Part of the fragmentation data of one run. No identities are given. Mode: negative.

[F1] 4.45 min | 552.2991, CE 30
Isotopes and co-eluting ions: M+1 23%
- 552.2982 : 100%
- 462.2079 : 1%
- 162.0226 : 1%
- 152.9955 : 1%
- 124.0070 : 2%

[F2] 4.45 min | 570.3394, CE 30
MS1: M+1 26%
- 570.3351 : 100%
- 534.1416 : 1%
- 532.1426 : 1%
- 526.3522 : 1%
- 390.2714 : 1%
- 389.2685 : 1%
- 180.0661 : 4%

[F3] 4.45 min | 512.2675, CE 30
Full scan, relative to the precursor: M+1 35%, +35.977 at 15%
- 512.2661 : 100%
- 124.0070 : 1%
- 122.9755 : 1%
- 56.9196 : 4%

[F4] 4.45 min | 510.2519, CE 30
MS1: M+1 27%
- 510.2497 : 100%
- 298.1164 : 4%
- 297.1178 : 12%
- 152.9956 : 1%
- 80.9650 : 1%

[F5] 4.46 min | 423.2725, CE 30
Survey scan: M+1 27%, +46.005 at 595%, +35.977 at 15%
- 423.2729 : 100%
- 405.2631 : 4%
- 359.2690 : 1%
- 209.1289 : 1%

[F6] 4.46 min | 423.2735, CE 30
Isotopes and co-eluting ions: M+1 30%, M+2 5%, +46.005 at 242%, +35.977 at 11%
- 423.2730 : 100%
- 405.2632 : 4%
- 359.2679 : 1%

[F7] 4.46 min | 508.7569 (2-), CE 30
- 465.3041 : 2%
- 464.3003 : 11%
- 297.6159 : 3%
- 297.1176 : 27%
- 296.6159 : 100%
- 296.1104 : 2%
- 295.6087 : 2%

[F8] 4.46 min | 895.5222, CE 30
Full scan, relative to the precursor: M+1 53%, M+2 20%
- 490.2370 : 2%
- 489.2366 : 63%
- 488.2386 : 100%
- 487.2354 : 77%

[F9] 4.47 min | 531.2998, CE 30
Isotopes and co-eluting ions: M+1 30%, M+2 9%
- 531.2945 : 100%
- 59.0341 : 3%

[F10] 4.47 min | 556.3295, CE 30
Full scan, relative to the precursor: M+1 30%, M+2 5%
- 556.3235 : 100%
- 297.1175 : 1%

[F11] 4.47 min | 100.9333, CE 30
- 100.9333 : 100%
- 73.0293 : 2%
- 59.0137 : 1%

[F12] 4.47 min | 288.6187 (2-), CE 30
- 480.2773 : 2%
- 479.2603 : 1%
- 288.6185 : 100%
- 96.9599 : 3%
- 80.9651 : 1%

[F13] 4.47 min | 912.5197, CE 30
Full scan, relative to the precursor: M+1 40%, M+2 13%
- 489.2366 : 5%
- 488.2385 : 63%
- 487.2352 : 100%

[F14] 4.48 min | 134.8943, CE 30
- 134.9212 : 1%
- 134.9153 : 1%
- 134.8942 : 100%
- 134.8673 : 3%

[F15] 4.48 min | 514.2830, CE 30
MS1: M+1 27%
- 514.4837 : 1%
- 514.4425 : 1%
- 514.2822 : 100%
- 514.0801 : 1%

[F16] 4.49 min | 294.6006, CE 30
- 96.9599 : 100%
- 79.9574 : 2%

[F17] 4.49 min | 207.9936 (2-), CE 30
- 337.0330 : 8%
- 336.0298 : 47%
- 256.0736 : 11%
- 215.0017 : 6%
- 207.9936 : 59%
- 200.9859 : 15%
- 168.5167 : 15%
- 168.0152 : 98%
- 121.0291 : 10%
- 79.9572 : 100%

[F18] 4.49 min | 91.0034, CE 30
- 44.9981 : 100%

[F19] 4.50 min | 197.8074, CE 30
- 197.8075 : 100%
- 162.8387 : 65%
- 160.8417 : 23%

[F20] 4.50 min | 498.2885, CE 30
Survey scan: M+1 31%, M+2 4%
- 498.4778 : 1%
- 498.2853 : 100%
- 498.0936 : 1%
- 497.2747 : 2%

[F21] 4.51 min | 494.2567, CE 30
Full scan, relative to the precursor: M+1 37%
- 494.2542 : 100%
- 320.0296 : 1%
- 162.0225 : 1%
- 144.8728 : 1%
- 127.8697 : 1%
- 54.9183 : 4%

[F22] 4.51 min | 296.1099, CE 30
- 296.1104 : 36%
- 227.3128 : 5%
- 162.4424 : 2%
- 121.6340 : 2%
- 96.9599 : 100%
- 76.7027 : 2%
- 74.1558 : 3%
- 59.1135 : 2%
- 55.1420 : 3%

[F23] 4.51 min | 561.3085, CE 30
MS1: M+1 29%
- 561.3083 : 100%
- 62.3688 : 4%

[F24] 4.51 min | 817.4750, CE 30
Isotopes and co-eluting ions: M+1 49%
- 488.2393 : 6%
- 487.2354 : 100%

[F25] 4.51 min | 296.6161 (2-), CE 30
- 497.2761 : 1%
- 496.2723 : 3%
- 296.6158 : 100%
- 96.9599 : 3%

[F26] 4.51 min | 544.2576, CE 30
- 544.2627 : 95%
- 485.1824 : 14%
- 441.1940 : 30%
- 415.1782 : 100%
- 401.1626 : 85%
- 335.2225 : 5%
- 321.2064 : 17%
- 303.1931 : 4%
- 297.1182 : 6%
- 96.9599 : 5%

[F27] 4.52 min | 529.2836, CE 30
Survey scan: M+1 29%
- 529.2827 : 100%
- 297.1176 : 9%
- 296.1090 : 1%
- 96.9599 : 1%

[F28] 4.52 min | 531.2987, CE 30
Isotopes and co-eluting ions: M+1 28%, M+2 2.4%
- 531.2961 : 100%
- 464.3002 : 1%
- 298.1162 : 2%
- 297.1178 : 1%
- 59.0342 : 4%

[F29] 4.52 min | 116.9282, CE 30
- 116.9282 : 100%
- 99.9255 : 1%
- 73.0294 : 2%

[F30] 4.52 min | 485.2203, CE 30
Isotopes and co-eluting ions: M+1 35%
- 405.0972 : 20%
- 401.1638 : 18%
- 321.2062 : 23%
- 96.9598 : 66%
- 80.9649 : 15%
- 79.9574 : 14%
- 53.9220 : 27%
- 53.9183 : 23%
- 53.9144 : 100%
- 53.9109 : 15%

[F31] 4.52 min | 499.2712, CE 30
- 492.2400 : 41%
- 469.2953 : 56%
- 464.2997 : 71%
- 455.2787 : 94%
- 425.3063 : 39%
- 415.1787 : 32%
- 297.1177 : 100%
- 296.1107 : 20%
- 96.9599 : 61%
- 80.9650 : 41%

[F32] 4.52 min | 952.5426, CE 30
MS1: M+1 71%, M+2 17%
- 488.2385 : 4%
- 487.2349 : 100%

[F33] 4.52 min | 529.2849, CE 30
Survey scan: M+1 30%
- 529.2828 : 100%
- 297.1177 : 10%
- 296.1099 : 1%
- 96.9600 : 1%

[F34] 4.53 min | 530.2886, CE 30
- 530.2860 : 100%
- 298.1170 : 4%
- 297.1176 : 42%
- 96.9598 : 1%
- 59.0340 : 1%
- 58.9216 : 4%

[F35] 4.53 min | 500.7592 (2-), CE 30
- 464.3007 : 3%
- 297.1177 : 25%
- 296.6160 : 100%
- 296.1100 : 2%
- 295.6083 : 2%

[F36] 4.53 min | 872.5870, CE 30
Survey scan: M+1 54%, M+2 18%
- 465.3045 : 8%
- 464.3000 : 100%

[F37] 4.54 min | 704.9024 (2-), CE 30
- 297.6161 : 3%
- 297.1176 : 22%
- 296.6159 : 100%
- 296.1098 : 2%
- 295.6083 : 4%

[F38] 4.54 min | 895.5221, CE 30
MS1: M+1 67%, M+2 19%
- 488.2379 : 4%
- 487.2339 : 100%

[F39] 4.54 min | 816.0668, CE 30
- 408.2819 : 19%
- 407.2783 : 100%

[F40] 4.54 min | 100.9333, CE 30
- 100.9333 : 100%
- 73.0293 : 1%

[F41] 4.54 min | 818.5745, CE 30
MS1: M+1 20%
- 410.2874 : 24%
- 409.2843 : 80%
- 408.2819 : 100%
- 407.2787 : 55%

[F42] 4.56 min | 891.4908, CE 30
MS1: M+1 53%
- 488.2377 : 5%
- 487.2341 : 100%

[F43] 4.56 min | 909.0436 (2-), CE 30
- 501.3206 : 72%
- 500.2864 : 9%
- 499.2871 : 7%
- 498.2869 : 3%
- 487.2345 : 4%
- 298.1164 : 3%
- 297.6159 : 8%
- 297.1174 : 24%
- 296.6158 : 100%
- 295.6086 : 5%

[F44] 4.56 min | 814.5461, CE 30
- 407.2776 : 100%
- 406.2648 : 7%
- 405.2597 : 15%
- 404.2514 : 8%
- 403.2479 : 4%

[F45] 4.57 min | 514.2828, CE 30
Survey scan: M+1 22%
- 514.4825 : 1%
- 514.4432 : 1%
- 514.2820 : 100%
- 514.0796 : 1%
- 513.2805 : 1%

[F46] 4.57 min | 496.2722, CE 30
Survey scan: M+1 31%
- 496.4631 : 1%
- 496.2716 : 100%
- 496.1201 : 1%
- 496.0811 : 1%

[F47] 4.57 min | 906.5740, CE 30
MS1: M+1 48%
- 502.3244 : 8%
- 501.3212 : 12%
- 500.2888 : 3%
- 499.2906 : 10%
- 498.2872 : 100%
- 497.2758 : 5%
- 496.2719 : 3%
- 297.1176 : 3%

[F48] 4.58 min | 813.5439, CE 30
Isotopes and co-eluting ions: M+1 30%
- 408.2823 : 3%
- 407.2788 : 22%
- 406.2653 : 4%
- 405.2602 : 100%
- 404.2508 : 83%
- 403.2476 : 62%

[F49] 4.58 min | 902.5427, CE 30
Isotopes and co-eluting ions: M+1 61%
- 499.2908 : 6%
- 498.2869 : 100%
- 497.2755 : 4%
- 496.2722 : 7%

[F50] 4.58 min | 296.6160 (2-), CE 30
- 497.2741 : 1%
- 496.2718 : 3%
- 296.6158 : 100%
- 96.9598 : 3%

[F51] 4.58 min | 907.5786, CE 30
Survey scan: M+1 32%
- 501.3205 : 4%
- 500.2890 : 5%
- 499.2904 : 63%
- 498.2874 : 100%
- 297.1178 : 4%

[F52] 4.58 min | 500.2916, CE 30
- 500.2890 : 100%
- 297.1177 : 7%
- 296.1095 : 2%
- 96.9597 : 1%

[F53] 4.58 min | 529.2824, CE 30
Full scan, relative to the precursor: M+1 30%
- 529.2818 : 100%
- 297.1183 : 1%
- 96.9599 : 1%

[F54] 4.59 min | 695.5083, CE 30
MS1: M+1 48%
- 288.2253 : 4%
- 287.2218 : 100%

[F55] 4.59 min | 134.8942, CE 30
- 134.9214 : 1%
- 134.9153 : 1%
- 134.8943 : 100%
- 134.8671 : 4%

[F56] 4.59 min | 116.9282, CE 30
- 116.9282 : 100%
- 99.9255 : 1%
- 73.0294 : 1%

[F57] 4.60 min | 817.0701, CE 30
- 426.2928 : 4%
- 425.2899 : 4%
- 409.2850 : 12%
- 408.2819 : 100%
- 407.2786 : 95%

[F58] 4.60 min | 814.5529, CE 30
- 425.2896 : 4%
- 407.2773 : 100%
- 405.2635 : 3%

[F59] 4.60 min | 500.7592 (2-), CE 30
- 297.1178 : 23%
- 296.6161 : 100%
- 296.1104 : 3%
- 295.6079 : 3%

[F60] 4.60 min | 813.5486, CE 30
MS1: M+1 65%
- 425.2896 : 3%
- 408.2822 : 3%
- 407.2787 : 50%
- 406.2665 : 5%
- 405.2626 : 100%
- 404.2514 : 11%
- 403.2478 : 8%

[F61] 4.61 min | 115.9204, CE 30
- 115.9204 : 100%
- 99.9256 : 7%
- 73.0291 : 1%

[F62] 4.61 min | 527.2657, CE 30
- 527.2667 : 100%
- 497.2528 : 1%
- 439.2701 : 1%
- 152.9955 : 2%
- 118.9268 : 1%
- 117.9285 : 1%
- 116.9285 : 2%
- 96.9599 : 3%
- 80.9649 : 2%
- 78.9856 : 1%

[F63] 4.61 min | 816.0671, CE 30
- 425.2897 : 4%
- 408.2822 : 18%
- 407.2785 : 100%

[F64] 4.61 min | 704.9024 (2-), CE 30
- 297.6157 : 2%
- 297.1176 : 22%
- 296.6159 : 100%
- 296.1100 : 3%
- 295.6079 : 5%

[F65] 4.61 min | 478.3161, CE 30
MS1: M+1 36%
- 478.3166 : 100%
- 88.0402 : 6%

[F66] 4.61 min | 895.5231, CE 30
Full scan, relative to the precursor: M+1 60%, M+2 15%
- 488.2370 : 6%
- 487.3071 : 14%
- 487.2332 : 100%

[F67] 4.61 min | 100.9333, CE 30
- 100.9333 : 100%
- 73.0292 : 1%

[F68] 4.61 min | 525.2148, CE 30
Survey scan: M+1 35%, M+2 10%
- 438.2698 : 17%
- 437.2664 : 28%
- 171.0063 : 4%
- 153.9990 : 6%
- 152.9954 : 100%
- 116.9282 : 42%
- 78.9589 : 13%

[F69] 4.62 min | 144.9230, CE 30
- 101.9335 : 3%
- 100.9333 : 100%

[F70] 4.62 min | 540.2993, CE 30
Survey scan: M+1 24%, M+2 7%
- 540.2980 : 100%
- 497.2516 : 1%
- 80.9648 : 1%
- 60.0343 : 4%

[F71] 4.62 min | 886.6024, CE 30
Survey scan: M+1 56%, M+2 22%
- 479.3215 : 6%
- 478.3171 : 100%

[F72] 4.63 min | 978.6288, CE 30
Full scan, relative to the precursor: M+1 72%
- 943.5139 : 7%
- 942.5112 : 59%
- 941.5094 : 17%
- 571.3461 : 6%
- 570.3417 : 100%
- 499.2903 : 4%
- 498.2879 : 8%

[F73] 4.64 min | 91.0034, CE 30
- 44.9981 : 100%

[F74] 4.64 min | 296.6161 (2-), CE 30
- 498.2718 : 9%
- 497.2766 : 28%
- 496.2735 : 11%
- 298.6165 : 5%
- 298.1167 : 100%
- 296.6163 : 57%
- 96.9599 : 37%

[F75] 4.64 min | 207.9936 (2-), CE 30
- 337.0315 : 7%
- 336.0300 : 48%
- 256.0741 : 9%
- 207.9936 : 52%
- 200.9855 : 13%
- 199.0054 : 7%
- 168.5171 : 14%
- 168.0153 : 92%
- 121.0291 : 10%
- 79.9572 : 100%

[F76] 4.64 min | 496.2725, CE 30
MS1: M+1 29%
- 496.4633 : 1%
- 496.2717 : 100%
- 496.1195 : 1%
- 496.0811 : 1%

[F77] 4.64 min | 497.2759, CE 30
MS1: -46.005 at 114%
- 497.4668 : 1%
- 497.2751 : 100%
- 497.1255 : 1%
- 497.0826 : 1%
- 496.2723 : 28%

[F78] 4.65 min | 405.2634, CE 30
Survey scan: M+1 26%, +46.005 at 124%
- 405.2603 : 100%
- 361.2737 : 1%

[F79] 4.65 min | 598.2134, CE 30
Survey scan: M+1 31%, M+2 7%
- 598.2123 : 100%
- 581.2028 : 1%
- 580.2026 : 9%
- 562.1899 : 2%
- 498.2261 : 2%
- 496.2723 : 12%
- 480.2785 : 1%
- 164.8951 : 7%
- 116.9282 : 13%
- 100.9330 : 2%

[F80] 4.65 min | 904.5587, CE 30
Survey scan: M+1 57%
- 499.2903 : 7%
- 498.2869 : 100%
- 496.2726 : 2%

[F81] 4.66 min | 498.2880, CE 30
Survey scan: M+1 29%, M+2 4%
- 498.4794 : 1%
- 498.4403 : 1%
- 498.2873 : 100%
- 498.0942 : 1%

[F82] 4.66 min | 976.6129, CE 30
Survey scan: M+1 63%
- 571.3458 : 6%
- 570.3416 : 100%

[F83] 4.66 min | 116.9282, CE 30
- 116.9283 : 100%
- 99.9255 : 1%
- 73.0293 : 1%

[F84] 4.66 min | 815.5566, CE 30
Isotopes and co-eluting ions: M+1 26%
- 408.2778 : 6%
- 407.2733 : 99%
- 406.2661 : 100%
- 405.2632 : 83%

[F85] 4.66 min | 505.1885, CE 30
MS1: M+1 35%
- 505.1883 : 100%
- 488.1803 : 3%
- 487.1780 : 39%
- 469.1679 : 2%
- 443.1872 : 1%
- 425.1771 : 1%
- 116.9282 : 8%
- 100.9334 : 9%

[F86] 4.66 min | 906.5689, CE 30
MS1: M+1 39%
- 500.2890 : 30%
- 499.2910 : 44%
- 498.2876 : 100%
- 297.1177 : 4%

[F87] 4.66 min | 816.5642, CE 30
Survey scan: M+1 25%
- 408.2795 : 39%
- 407.2755 : 100%
- 406.2671 : 26%
- 405.2638 : 15%

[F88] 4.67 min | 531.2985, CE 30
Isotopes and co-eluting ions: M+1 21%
- 531.2970 : 100%
- 59.0342 : 4%
- 59.0300 : 1%

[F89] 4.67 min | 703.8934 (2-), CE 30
- 297.6161 : 5%
- 297.1176 : 24%
- 296.6160 : 100%
- 296.1101 : 3%
- 295.6086 : 9%

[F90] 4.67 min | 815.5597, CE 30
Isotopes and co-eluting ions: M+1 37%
- 408.2805 : 4%
- 407.2760 : 100%
- 406.2664 : 56%
- 405.2632 : 47%

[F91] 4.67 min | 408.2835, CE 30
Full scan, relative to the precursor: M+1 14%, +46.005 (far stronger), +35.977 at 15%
- 408.4245 : 1%
- 408.2806 : 100%
- 408.1688 : 1%
- 407.2783 : 5%

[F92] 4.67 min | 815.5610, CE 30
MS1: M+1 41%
- 408.2807 : 37%
- 407.2767 : 100%
- 406.2671 : 14%
- 405.2636 : 8%

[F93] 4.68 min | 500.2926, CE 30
- 500.2891 : 100%
- 297.1176 : 7%
- 296.1096 : 2%

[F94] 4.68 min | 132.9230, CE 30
- 132.9231 : 44%
- 116.9205 : 4%
- 115.9204 : 100%
- 100.9334 : 24%

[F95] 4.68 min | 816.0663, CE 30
- 408.2819 : 17%
- 407.2772 : 100%
- 406.2669 : 14%
- 405.2636 : 8%

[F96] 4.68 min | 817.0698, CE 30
- 409.2849 : 12%
- 408.2814 : 98%
- 407.2777 : 100%
- 406.2669 : 9%
- 405.2636 : 4%

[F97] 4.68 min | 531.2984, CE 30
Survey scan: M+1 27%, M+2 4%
- 531.2981 : 100%
- 96.9599 : 1%
- 59.1457 : 13%
- 59.1416 : 2%
- 59.0343 : 4%

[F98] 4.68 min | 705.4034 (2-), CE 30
- 298.1171 : 3%
- 297.6160 : 17%
- 297.1176 : 37%
- 296.6160 : 100%

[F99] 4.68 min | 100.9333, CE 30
- 100.9333 : 100%
- 73.0295 : 1%

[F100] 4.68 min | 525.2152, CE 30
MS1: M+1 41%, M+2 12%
- 438.2695 : 19%
- 437.2661 : 30%
- 171.0065 : 4%
- 153.9989 : 6%
- 152.9955 : 100%
- 116.9283 : 71%
- 96.9600 : 3%
- 78.9589 : 13%

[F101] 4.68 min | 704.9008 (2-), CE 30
- 297.6161 : 9%
- 297.1176 : 31%
- 296.6160 : 100%
- 296.1093 : 2%
- 295.6089 : 3%

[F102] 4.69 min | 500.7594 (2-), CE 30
- 297.6164 : 7%
- 297.1176 : 31%
- 296.6160 : 100%
- 296.1096 : 3%
- 295.6079 : 3%

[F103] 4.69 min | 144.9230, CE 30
- 101.9335 : 3%
- 100.9333 : 100%

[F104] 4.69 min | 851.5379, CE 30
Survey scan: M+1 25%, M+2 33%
- 445.2527 : 7%
- 443.2462 : 24%
- 442.2433 : 4%
- 441.2442 : 5%
- 407.2743 : 30%
- 406.2668 : 25%
- 405.2635 : 100%
- 405.2106 : 3%
- 314.1678 : 4%

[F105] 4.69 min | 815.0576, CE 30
- 408.2813 : 4%
- 407.2780 : 100%
- 406.2664 : 70%
- 405.2632 : 65%

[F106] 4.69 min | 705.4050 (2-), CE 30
- 298.1172 : 2%
- 297.6159 : 16%
- 297.1176 : 35%
- 296.6159 : 100%

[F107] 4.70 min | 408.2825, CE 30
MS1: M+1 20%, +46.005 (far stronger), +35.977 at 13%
- 408.4249 : 1%
- 408.2811 : 100%
- 408.1690 : 1%
- 408.1384 : 1%
- 407.2787 : 5%

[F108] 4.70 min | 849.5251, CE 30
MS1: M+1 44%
- 842.2255 : 2%
- 442.2401 : 3%
- 441.2400 : 18%
- 408.2850 : 4%
- 407.2784 : 12%
- 406.2656 : 8%
- 405.3318 : 4%
- 405.2634 : 100%
- 405.2123 : 2%
- 299.2211 : 3%

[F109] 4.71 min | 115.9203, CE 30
- 115.9204 : 100%
- 99.9255 : 5%

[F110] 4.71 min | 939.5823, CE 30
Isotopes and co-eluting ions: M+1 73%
- 533.2983 : 5%
- 532.3023 : 12%
- 531.2980 : 100%

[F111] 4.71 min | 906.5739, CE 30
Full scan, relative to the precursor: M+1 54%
- 500.2896 : 4%
- 499.2909 : 10%
- 498.2874 : 100%

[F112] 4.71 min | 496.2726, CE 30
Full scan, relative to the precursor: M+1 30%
- 496.4628 : 1%
- 496.2716 : 100%
- 496.1195 : 1%
- 496.0807 : 1%

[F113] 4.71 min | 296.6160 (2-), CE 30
- 497.2750 : 1%
- 496.2721 : 3%
- 296.6158 : 100%
- 96.9600 : 3%

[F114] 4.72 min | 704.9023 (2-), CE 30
- 297.6165 : 6%
- 297.1175 : 28%
- 296.6159 : 100%
- 295.6086 : 4%

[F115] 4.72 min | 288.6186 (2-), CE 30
- 481.2831 : 1%
- 480.2766 : 3%
- 288.6185 : 100%
- 96.9599 : 3%

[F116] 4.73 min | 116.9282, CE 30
- 116.9282 : 100%
- 99.9255 : 2%
- 73.0294 : 1%

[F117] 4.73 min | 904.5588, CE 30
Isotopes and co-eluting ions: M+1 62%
- 499.2910 : 8%
- 498.2875 : 100%
- 496.2720 : 9%

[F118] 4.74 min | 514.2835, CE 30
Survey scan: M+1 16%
- 514.2832 : 100%
- 122.9756 : 1%

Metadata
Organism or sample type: Mus musculus
Acquired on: Thermo Orbitrap Exploris 120
Preparation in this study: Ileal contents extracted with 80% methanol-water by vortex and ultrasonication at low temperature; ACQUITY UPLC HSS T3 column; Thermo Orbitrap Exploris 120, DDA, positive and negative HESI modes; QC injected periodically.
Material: ileal contents
Treatment: sodium fluoride (gavage)
Extract: 80% methanol-water
Strain: C57BL/6J
Dose: 12 mg/kg
Time: 8 weeks
Dataset: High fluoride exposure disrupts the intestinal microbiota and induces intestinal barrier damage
